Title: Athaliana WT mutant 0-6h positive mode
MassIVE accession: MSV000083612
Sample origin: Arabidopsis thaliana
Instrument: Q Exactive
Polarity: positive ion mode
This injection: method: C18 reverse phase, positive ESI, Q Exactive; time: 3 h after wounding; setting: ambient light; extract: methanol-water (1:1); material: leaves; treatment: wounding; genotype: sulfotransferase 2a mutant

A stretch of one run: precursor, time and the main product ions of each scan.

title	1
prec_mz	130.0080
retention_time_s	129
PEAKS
* 97.008: 100
* 78.998: 24
* 120.024: 16
* 60.987: 12
* 88.953: 10
* 102.022: 4
* 107.001: 4
* 84.045: 4
* 88.991: 4
* 84.081: 3
* 60.958: 3

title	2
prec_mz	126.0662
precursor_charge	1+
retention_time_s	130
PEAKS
* 84.960: 100
* 56.965: 19
* 102.971: 13

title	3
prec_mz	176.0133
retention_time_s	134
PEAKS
* 125.003: 100
* 97.008: 96
* 78.998: 39
* 106.992: 35
* 158.003: 29
* 176.013: 16
* 81.001: 9
* 60.987: 9
* 63.003: 4
* 96.081: 4
* 122.019: 3

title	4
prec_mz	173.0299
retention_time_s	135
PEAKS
* 122.019: 100
* 150.014: 85
* 99.004: 51
* 90.904: 35
* 149.940: 20
* 132.004: 16
* 97.008: 15
* 131.930: 8
* 78.998: 7
* 60.987: 7
* 80.993: 6
* 67.936: 6
* 67.055: 5
* 93.037: 5
* 109.101: 4
* 149.961: 4
* 56.965: 4
* 84.960: 4
* 104.009: 4
* 85.946: 4
* 131.974: 4
* 81.070: 3

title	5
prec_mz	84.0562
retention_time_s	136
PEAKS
* 84.056: 100
* 56.050: 31
* 67.055: 1

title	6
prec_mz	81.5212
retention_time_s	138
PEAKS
* 56.965: 100
* 67.511: 30
* 58.505: 17
* 79.055: 12
* 75.717: 7
* 71.652: 6
* 53.601: 5
* 75.188: 5
* 61.209: 5
* 53.129: 5
* 55.279: 5
* 56.275: 5

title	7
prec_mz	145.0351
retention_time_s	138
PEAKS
* 122.019: 100
* 97.008: 32
* 93.037: 18
* 78.998: 15
* 60.987: 11
* 99.044: 10
* 75.027: 8
* 121.966: 7
* 62.930: 5
* 99.004: 4

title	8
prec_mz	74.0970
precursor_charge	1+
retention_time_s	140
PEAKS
* 74.097: 100
* 56.050: 37
* 57.034: 11
* 57.071: 2

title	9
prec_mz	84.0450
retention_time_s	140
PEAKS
* 84.045: 100
* 56.050: 19

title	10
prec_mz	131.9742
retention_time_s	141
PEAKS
* 122.019: 100
* 99.004: 76
* 97.008: 40
* 61.011: 28
* 78.998: 18
* 60.987: 13
* 80.993: 8
* 90.904: 7
* 72.938: 6
* 68.050: 4

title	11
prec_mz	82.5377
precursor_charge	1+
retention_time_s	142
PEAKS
* 71.030: 100
* 62.024: 16
* 80.035: 4

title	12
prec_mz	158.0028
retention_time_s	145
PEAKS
* 97.008: 100
* 125.003: 84
* 111.969: 34
* 78.998: 28
* 106.992: 24
* 70.942: 20
* 54.948: 18
* 129.979: 14
* 88.953: 9
* 60.987: 4
* 139.963: 4
* 74.024: 3
* 56.965: 3
* 112.076: 3
* 158.003: 3

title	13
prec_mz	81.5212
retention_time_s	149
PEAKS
* 56.965: 100
* 79.055: 15
* 53.934: 5

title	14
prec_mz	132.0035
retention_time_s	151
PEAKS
* 122.019: 100
* 99.004: 71
* 97.008: 37
* 61.011: 22
* 78.998: 18
* 60.987: 12
* 90.904: 7
* 72.938: 6
* 80.993: 6
* 68.050: 4

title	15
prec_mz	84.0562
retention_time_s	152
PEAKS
* 84.056: 100
* 56.050: 31

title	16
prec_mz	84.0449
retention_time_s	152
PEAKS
* 84.045: 100
* 56.050: 19

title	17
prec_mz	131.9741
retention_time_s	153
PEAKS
* 122.019: 100
* 99.004: 76
* 97.008: 35
* 61.011: 28
* 78.998: 17
* 60.987: 16
* 80.993: 8
* 90.904: 6
* 72.938: 6
* 68.050: 4

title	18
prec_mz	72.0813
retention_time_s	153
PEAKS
* 72.081: 100
* 55.055: 35
* 57.058: 12
* 55.019: 2
* 53.039: 1

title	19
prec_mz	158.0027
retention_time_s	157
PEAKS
* 97.008: 100
* 125.003: 86
* 111.969: 43
* 78.998: 32
* 106.992: 28
* 70.942: 22
* 54.948: 18
* 129.979: 15
* 88.953: 8
* 56.965: 4
* 60.987: 4
* 74.024: 4
* 67.055: 4
* 112.076: 3
* 139.963: 3
* 70.066: 3
* 113.060: 3

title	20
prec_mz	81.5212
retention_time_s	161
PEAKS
* 56.965: 100
* 67.511: 17
* 58.505: 13
* 76.516: 7
* 76.587: 6
* 59.520: 6
* 55.652: 6
* 66.210: 6
* 50.676: 6
* 74.313: 6
* 54.417: 5
* 51.074: 5

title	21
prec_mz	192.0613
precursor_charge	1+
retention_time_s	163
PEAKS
* 128.020: 100
* 100.025: 41
* 105.004: 34
* 86.993: 31
* 68.983: 17
* 146.030: 17
* 82.014: 12
* 118.035: 11
* 110.009: 8
* 132.903: 5
* 123.014: 4
* 84.960: 4

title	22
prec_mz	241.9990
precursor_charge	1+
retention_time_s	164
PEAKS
* 218.984: 100
* 162.994: 48
* 190.989: 41
* 134.999: 38
* 200.973: 23
* 116.989: 22
* 144.983: 16
* 98.978: 12
* 172.978: 9
* 153.009: 8
* 84.960: 5
* 126.973: 5

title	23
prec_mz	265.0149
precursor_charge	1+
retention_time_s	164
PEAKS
* 218.984: 100
* 162.994: 49
* 134.999: 43
* 190.989: 38
* 200.973: 24
* 116.989: 16
* 144.983: 12
* 153.009: 11
* 172.978: 7
* 98.978: 6

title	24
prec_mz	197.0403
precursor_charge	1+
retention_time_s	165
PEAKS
* 128.019: 100
* 100.025: 36
* 105.004: 31
* 86.993: 29
* 68.983: 20
* 146.030: 16
* 82.014: 14
* 118.035: 10
* 110.009: 9
* 123.014: 3
* 179.107: 3

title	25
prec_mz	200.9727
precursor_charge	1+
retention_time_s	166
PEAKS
* 84.960: 100
* 162.994: 60
* 134.999: 54
* 190.989: 30
* 56.965: 19
* 153.010: 18
* 200.973: 16
* 102.971: 14
* 116.989: 12
* 144.983: 9
* 183.008: 8
* 174.008: 7
* 131.997: 6
* 105.004: 6
* 172.978: 5
* 86.993: 5
* 150.007: 4
* 98.978: 4
* 120.981: 4

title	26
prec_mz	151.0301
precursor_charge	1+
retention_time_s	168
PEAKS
* 69.984: 100
* 129.020: 76
* 83.015: 67
* 87.994: 65
* 101.026: 49
* 68.983: 36
* 111.010: 33
* 86.993: 24
* 82.014: 18
* 106.004: 17
* 100.025: 15
* 128.019: 14
* 110.009: 8
* 101.028: 7
* 111.012: 6
* 105.004: 6
* 119.036: 4
* 92.950: 4
* 147.030: 4

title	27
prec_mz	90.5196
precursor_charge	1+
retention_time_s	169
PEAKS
* 56.965: 100
* 79.018: 7
* 70.013: 7

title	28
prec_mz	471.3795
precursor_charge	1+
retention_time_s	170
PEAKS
* 84.960: 100
* 232.928: 91
* 158.928: 70
* 176.938: 64
* 250.939: 41
* 204.933: 27
* 130.933: 14
* 214.917: 12
* 216.951: 12
* 194.949: 12
* 346.908: 12
* 234.961: 12
* 362.886: 11
* 102.971: 9
* 222.943: 9
* 56.965: 7
* 380.897: 6
* 374.942: 6
* 186.923: 6
* 364.919: 4
* 160.961: 4
* 246.946: 4
* 344.875: 4
* 328.898: 3

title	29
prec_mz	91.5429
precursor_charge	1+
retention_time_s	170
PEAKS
* 58.962: 100
* 71.030: 75
* 56.965: 70
* 62.024: 23
* 82.014: 20
* 80.035: 12
* 80.017: 11
* 59.962: 6
* 68.012: 6
* 79.018: 3

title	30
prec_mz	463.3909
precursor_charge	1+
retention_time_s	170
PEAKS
* 84.960: 100
* 232.928: 79
* 158.928: 56
* 176.938: 53
* 250.939: 40
* 204.933: 21
* 216.951: 19
* 234.961: 15
* 130.933: 12
* 214.917: 12
* 102.971: 12
* 194.949: 11
* 346.908: 10
* 362.886: 9
* 222.944: 8
* 56.966: 8
* 186.923: 6
* 132.966: 6
* 364.918: 4
* 160.961: 4
* 328.897: 4
* 442.878: 3
* 380.896: 3
* 162.921: 3

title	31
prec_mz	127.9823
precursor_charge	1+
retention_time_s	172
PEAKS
* 68.983: 100
* 86.993: 68
* 82.014: 56
* 100.025: 42
* 105.004: 19
* 110.009: 17
* 118.035: 5

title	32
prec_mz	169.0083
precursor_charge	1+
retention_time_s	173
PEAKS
* 128.019: 100
* 68.983: 60
* 82.014: 44
* 86.993: 41
* 110.009: 40
* 100.025: 39
* 105.004: 13
* 146.030: 11
* 118.035: 7
* 86.956: 6
* 86.964: 4

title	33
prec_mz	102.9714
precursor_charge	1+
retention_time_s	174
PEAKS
* 60.958: 100
* 81.015: 29
* 56.965: 16
* 84.960: 10
* 72.010: 10
* 85.964: 8

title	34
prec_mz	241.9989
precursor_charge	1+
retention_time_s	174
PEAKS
* 218.984: 100
* 162.994: 39
* 190.989: 34
* 116.989: 30
* 200.973: 29
* 134.999: 28
* 144.983: 22
* 98.978: 18
* 172.978: 12
* 126.973: 8
* 84.960: 5

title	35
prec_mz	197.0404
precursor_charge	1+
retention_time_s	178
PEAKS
* 128.019: 100
* 68.983: 37
* 86.993: 31
* 100.025: 31
* 82.014: 23
* 110.009: 18
* 105.004: 14
* 146.030: 11
* 118.035: 4

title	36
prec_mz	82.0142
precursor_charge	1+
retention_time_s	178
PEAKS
* 71.030: 100
* 62.024: 40
* 56.965: 11
* 82.014: 9

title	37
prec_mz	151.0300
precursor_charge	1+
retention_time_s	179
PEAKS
* 69.984: 100
* 129.020: 83
* 87.994: 69
* 83.015: 67
* 101.026: 57
* 111.010: 37
* 68.983: 36
* 86.993: 23
* 82.014: 21
* 106.004: 19
* 128.019: 18
* 100.025: 16
* 83.018: 9
* 101.028: 8
* 111.012: 7
* 110.009: 7
* 105.004: 7
* 119.036: 5
* 147.030: 4
* 92.950: 4

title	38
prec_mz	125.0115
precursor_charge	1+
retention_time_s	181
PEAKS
* 88.953: 100
* 102.022: 70
* 120.033: 23
* 60.958: 21
* 106.964: 16
* 107.001: 13
* 56.965: 10
* 84.012: 9
* 84.960: 6
* 88.991: 5
* 70.980: 5
* 83.061: 4
* 88.012: 4
* 60.996: 4
* 88.018: 3

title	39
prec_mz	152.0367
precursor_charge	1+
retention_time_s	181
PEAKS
* 70.980: 100
* 130.017: 94
* 88.991: 64
* 84.012: 64
* 102.022: 58
* 112.007: 38
* 107.001: 21
* 148.027: 5
* 120.033: 5
* 69.984: 4

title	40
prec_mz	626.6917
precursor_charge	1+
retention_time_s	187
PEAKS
* 206.886: 100
* 122.925: 99
* 290.847: 12
